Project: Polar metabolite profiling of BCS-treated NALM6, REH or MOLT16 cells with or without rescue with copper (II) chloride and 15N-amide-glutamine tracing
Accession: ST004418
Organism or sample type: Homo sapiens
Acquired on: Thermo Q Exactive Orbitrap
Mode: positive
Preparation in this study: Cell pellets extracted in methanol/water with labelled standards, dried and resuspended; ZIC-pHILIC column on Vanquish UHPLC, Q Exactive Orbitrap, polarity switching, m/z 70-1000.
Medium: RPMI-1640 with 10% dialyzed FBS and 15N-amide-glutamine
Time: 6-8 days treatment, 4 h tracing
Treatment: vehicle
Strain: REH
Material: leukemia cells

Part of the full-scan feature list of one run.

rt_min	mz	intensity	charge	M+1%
9.94	208.082	1.5e5	-	-
9.94	247.092	1.5e5	-	-
9.94	229.957	1.1e5	-	-
9.94	112.125	1.1e5	-	-
9.96	454.119	6.5e5	-	-
9.96	584.145	3.4e5	1	39
9.96	84.043	2.2e5	-	-
9.96	616.168	2.2e5	-	-
9.96	279.081	1.9e5	-	-
9.96	746.603	1.9e5	-	-
9.96	398.081	1.7e5	-	-
9.96	149.071	1.0e5	-	-
9.98	345.033	4.8e5	-	-
9.98	677.077	3.9e5	-	-
9.98	315.079	2.6e5	-	-
9.98	530.055	2.5e5	-	-
9.98	699.059	1.9e5	-	-
9.98	356.086	1.6e5	-	-
9.98	367.015	1.1e5	-	-
10.01	477.080	7.7e5	1	22
10.01	321.044	5.0e5	1	21
10.01	322.088	2.6e5	-	-
10.01	328.123	1.8e5	-	-
10.01	270.102	1.7e5	-	-
10.01	475.048	1.3e5	-	-
10.01	301.065	1.3e5	-	-
10.01	299.036	9.8e4	-	-
10.03	602.156	4.9e5	1	22
10.03	459.073	4.3e5	-	-
10.03	320.073	3.1e5	-	-
10.03	187.024	2.1e5	-	-
10.03	189.197	2.1e5	-	-
10.03	489.115	2.0e5	-	-
10.03	290.268	1.3e5	-	-
10.03	281.105	1.2e5	-	-
10.03	716.153	1.1e5	-	-
10.03	438.095	1.1e5	-	-
10.06	448.047	6.1e5	1	21
10.06	261.071	5.6e5	-	-
10.06	277.054	2.8e5	-	-
10.06	760.578	2.1e5	-	-
10.06	250.998	2.1e5	-	-
10.06	327.007	1.7e5	-	-
10.06	245.194	1.6e5	-	-
10.06	167.082	1.5e5	-	-
10.06	114.055	1.3e5	-	-
10.08	350.087	2.0e5	-	-
10.08	301.052	1.7e5	-	-
10.08	272.979	1.3e5	-	-
10.08	117.102	1.3e5	-	-
10.08	270.044	1.0e5	-	-
10.11	280.102	8.5e5	-	-
10.11	74.024	4.2e5	-	-
10.11	259.092	1.9e5	-	-
10.11	338.084	1.8e5	-	-
10.11	150.128	1.8e5	-	-
10.11	166.053	1.7e5	-	-
10.11	190.108	1.2e5	-	-
10.11	202.180	1.1e5	-	-
10.13	158.154	8.4e5	1	10
10.13	321.053	5.7e5	-	-
10.13	166.016	4.6e5	-	-
10.13	316.054	3.2e5	-	-
10.13	262.091	2.3e5	-	-
10.13	279.090	2.0e5	-	-
10.13	166.096	1.9e5	-	-
10.13	166.058	1.7e5	-	-
10.13	240.086	1.3e5	-	-
10.13	155.107	1.1e5	-	-
10.13	128.071	1.0e5	-	-
10.15	139.052	7.8e5	-	-
10.15	269.099	7.0e5	-	-
10.15	166.129	4.8e5	-	-
10.15	315.173	1.5e5	-	-
10.15	229.199	1.3e5	-	-
10.15	175.072	1.3e5	-	-
10.15	289.102	1.2e5	-	-
10.15	151.097	1.2e5	-	-
10.15	433.330	1.1e5	-	-
10.18	626.110	5.2e5	-	-
10.18	256.094	2.8e5	-	-
10.18	305.097	2.7e5	-	-
10.18	450.018	2.6e5	-	-
10.18	177.087	2.3e5	-	-
10.18	423.032	1.9e5	-	-
10.18	202.071	1.9e5	-	-
10.18	774.144	1.8e5	-	-
10.18	383.097	1.7e5	-	-
10.18	125.076	1.3e5	-	-
10.20	632.062	6.3e5	1	25
10.20	292.102	4.9e5	-	-
10.20	627.107	4.1e5	-	-
10.20	238.092	4.0e5	-	-
10.20	625.112	3.2e5	-	-
10.20	131.118	2.9e5	-	-
10.20	265.102	2.6e5	-	-
10.20	438.136	2.5e5	-	-
10.20	335.057	2.3e5	-	-
10.20	366.082	2.2e5	-	-
10.20	452.012	1.7e5	-	-
